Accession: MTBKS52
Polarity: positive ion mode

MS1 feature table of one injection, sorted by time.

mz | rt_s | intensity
963.278 | 332 | 2.2e1
771.208 | 332 | 4.5e1
491.114 | 333 | 3.1e1
754.262 | 333 | 2.9e1
692.214 | 333 | 2.9e1
714.194 | 333 | 2.8e1
516.149 | 333 | 4.3e1
671.204 | 333 | 4.2e1
760.233 | 333 | 1.8e1
775.182 | 333 | 1.3e1
716.194 | 334 | 1.6e1
463.207 | 334 | 1.2e1
102.094 | 334 | 1.1e1
666.226 | 335 | 1.2e1
171.994 | 335 | 1.2e1
715.191 | 335 | 3.1e1
111.982 | 335 | 3.0e1
169.974 | 336 | 1.4e1
182.975 | 338 | 1.8e1
742.205 | 338 | 1.2e1
720.215 | 339 | 4.4e1
661.211 | 339 | 1.6e1
156.973 | 339 | 1.5e1
599.309 | 340 | 3.9e1
169.985 | 340 | 1.8e1
100.509 | 340 | 1.2e1
112.020 | 341 | 1.9e1
111.987 | 341 | 1.9e1
429.114 | 341 | 1.4e1
114.969 | 341 | 1.4e1
154.997 | 342 | 1.5e1
739.189 | 343 | 3.3e1
741.195 | 343 | 3.0e1
742.156 | 343 | 1.9e1
671.201 | 343 | 1.6e1
711.187 | 344 | 4.7e1
741.214 | 344 | 2.0e1
515.248 | 344 | 1.7e1
141.961 | 346 | 4.8e1
143.962 | 347 | 1.4e1
171.992 | 348 | 1.6e1
159.962 | 348 | 1.1e1
331.080 | 349 | 4.7e1
158.004 | 350 | 1.4e1
1310.317 | 351 | 1.6e1
982.803 | 351 | 1.6e1
831.240 | 351 | 1.3e1
165.027 | 352 | 1.4e1
1478.874 | 353 | 2.8e1
227.024 | 353 | 2.5e1
141.962 | 353 | 4.8e1
159.965 | 354 | 1.5e1
186.958 | 356 | 3.7e1
1477.871 | 356 | 1.2e1
237.959 | 356 | 5.4e1
115.966 | 356 | 1.7e1
145.934 | 356 | 1.1e1
139.038 | 357 | 4.9e1
112.019 | 357 | 2.6e1
1285.706 | 357 | 1.6e1
659.218 | 358 | 1.4e1
690.207 | 358 | 1.3e1
703.253 | 358 | 1.2e1
655.212 | 358 | 1.3e1
171.998 | 359 | 1.2e1
687.197 | 359 | 2.1e1
745.203 | 360 | 1.3e1
159.967 | 360 | 1.1e1
169.978 | 362 | 2.1e1
156.966 | 363 | 1.3e1
673.247 | 363 | 1.3e1
469.121 | 364 | 3.3e1
631.170 | 364 | 3.0e1
776.207 | 364 | 1.7e1
775.214 | 364 | 4.3e1
111.985 | 364 | 2.5e1
114.972 | 364 | 1.2e1
353.087 | 365 | 2.5e1
100.507 | 366 | 1.1e1
671.192 | 367 | 3.4e1
182.979 | 367 | 1.2e1
171.995 | 367 | 1.5e1
629.136 | 368 | 4.1e1
110.019 | 368 | 1.7e1
112.959 | 368 | 1.5e1
145.936 | 369 | 1.6e1
509.142 | 369 | 1.3e1
236.942 | 369 | 1.3e1
169.981 | 372 | 2.0e1
112.966 | 373 | 1.3e1
478.153 | 373 | 1.2e1
112.963 | 374 | 1.2e1
659.213 | 374 | 2.3e1
154.998 | 374 | 1.8e1
659.201 | 376 | 1.9e1
115.967 | 376 | 1.8e1
114.971 | 376 | 1.2e1
711.188 | 378 | 1.4e1
509.149 | 379 | 2.8e1
209.162 | 379 | 1.8e1
714.291 | 380 | 1.7e1
143.961 | 380 | 1.1e1
179.144 | 380 | 5.5e1
481.322 | 380 | 3.7e1
161.133 | 380 | 2.9e1
301.258 | 380 | 2.3e1
413.139 | 380 | 1.8e1
197.158 | 380 | 1.8e1
847.246 | 381 | 1.5e1
156.971 | 381 | 1.3e1
110.018 | 382 | 1.9e1
669.186 | 382 | 5.7e1
447.221 | 382 | 3.6e1
111.985 | 382 | 2.1e1
478.148 | 383 | 2.9e1
670.178 | 383 | 1.7e1
169.980 | 384 | 2.4e1
115.964 | 384 | 1.7e1
547.294 | 385 | 4.9e1
281.226 | 385 | 2.4e1
778.233 | 385 | 2.0e1
186.959 | 386 | 4.5e1
874.188 | 386 | 2.4e1
605.296 | 386 | 2.2e1
139.991 | 386 | 1.3e1
184.992 | 386 | 1.3e1
100.509 | 387 | 1.6e1
158.006 | 387 | 1.4e1
115.969 | 388 | 2.1e1
420.112 | 389 | 1.8e1
729.210 | 389 | 4.3e1
269.140 | 389 | 2.8e1
419.098 | 390 | 4.9e1
171.999 | 390 | 1.8e1
145.934 | 390 | 1.3e1
112.016 | 391 | 2.9e1
241.888 | 392 | 1.5e1
186.962 | 393 | 4.4e1
117.937 | 393 | 1.2e1
158.005 | 394 | 1.5e1
172.000 | 394 | 1.5e1
236.949 | 395 | 1.1e1
159.960 | 397 | 1.1e1
315.232 | 398 | 3.6e1
301.256 | 398 | 1.3e1
115.966 | 401 | 2.1e1
154.992 | 401 | 1.9e1
169.981 | 401 | 1.5e1
184.983 | 403 | 1.3e1
145.933 | 403 | 1.1e1
159.119 | 406 | 1.8e1
241.884 | 406 | 1.8e1
111.986 | 406 | 2.9e1
112.018 | 406 | 2.7e1
154.990 | 406 | 1.5e1
171.996 | 407 | 2.1e1
100.508 | 408 | 1.4e1
159.966 | 409 | 1.7e1
143.961 | 409 | 1.4e1
145.935 | 410 | 1.5e1
114.973 | 411 | 1.3e1
111.518 | 412 | 1.2e1
154.995 | 417 | 2.0e1
111.521 | 417 | 1.5e1
415.153 | 417 | 1.2e1
112.016 | 418 | 3.5e1
139.990 | 419 | 2.3e1
169.980 | 420 | 2.2e1
112.961 | 422 | 1.5e1
112.956 | 422 | 1.2e1
141.963 | 423 | 5.1e1
557.169 | 423 | 2.4e1
497.144 | 423 | 4.6e1
498.158 | 423 | 1.4e1
145.934 | 424 | 1.9e1
186.960 | 426 | 4.8e1
330.075 | 426 | 1.6e1
426.020 | 426 | 1.5e1
169.984 | 427 | 1.8e1
549.138 | 428 | 3.4e1
139.991 | 428 | 1.2e1
133.102 | 429 | 1.8e1
559.256 | 430 | 2.2e1
167.143 | 430 | 1.4e1
362.145 | 430 | 1.4e1
135.118 | 430 | 1.6e1
169.975 | 430 | 1.5e1
177.132 | 431 | 2.9e1
159.119 | 431 | 2.8e1
311.223 | 431 | 2.6e1
681.420 | 431 | 2.4e1
213.151 | 431 | 2.2e1
621.435 | 431 | 1.6e1
382.150 | 431 | 1.4e1
374.291 | 431 | 5.7e1
365.142 | 431 | 4.5e1
715.373 | 431 | 3.4e1
367.185 | 431 | 3.0e1
301.076 | 431 | 2.2e1
163.042 | 432 | 1.3e1
